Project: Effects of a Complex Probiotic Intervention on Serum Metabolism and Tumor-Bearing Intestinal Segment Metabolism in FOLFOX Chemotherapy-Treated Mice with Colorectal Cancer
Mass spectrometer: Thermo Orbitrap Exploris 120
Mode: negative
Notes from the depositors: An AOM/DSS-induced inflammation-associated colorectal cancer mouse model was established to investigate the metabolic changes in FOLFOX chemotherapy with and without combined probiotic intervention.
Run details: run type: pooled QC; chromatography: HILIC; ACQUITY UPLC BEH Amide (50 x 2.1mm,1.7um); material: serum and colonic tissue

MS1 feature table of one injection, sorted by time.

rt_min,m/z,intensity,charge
0.47,240.006,3.3e5,-
0.47,901.542,3.3e5,-
0.47,433.140,3.2e5,-
0.47,451.378,2.9e5,-
0.47,194.012,2.4e5,-
0.48,129.092,9.7e5,-
0.48,80.919,9.6e5,-
0.48,271.976,9.3e5,-
0.48,78.922,8.2e5,-
0.48,273.974,7.9e5,-
0.48,888.506,6.5e5,-
0.48,862.482,6.3e5,1
0.48,886.479,6.3e5,1
0.48,140.986,4.9e5,-
0.48,80.912,4.8e5,-
0.48,403.188,4.4e5,-
0.48,197.042,4.3e5,-
0.48,860.478,4.2e5,-
0.48,141.091,4.0e5,-
0.48,78.915,3.9e5,-
0.48,431.142,3.7e5,-
0.48,163.896,3.6e5,-
0.48,1007.607,2.6e5,-
0.48,581.319,1.9e5,-
0.49,243.043,1.3e6,-
0.49,443.142,1.2e6,-
0.49,871.689,1.0e6,1
0.49,445.140,9.9e5,-
0.49,256.966,7.9e5,-
0.49,846.577,4.6e5,-
0.49,900.632,3.1e5,-
0.49,527.408,1.7e5,-
0.50,210.007,1.2e6,-
0.50,412.983,9.5e5,-
0.50,410.985,8.7e5,-
0.50,363.216,8.3e5,-
0.50,125.035,7.9e5,-
0.50,496.272,7.7e5,1
0.50,531.298,6.2e5,1
0.50,208.064,3.3e5,-
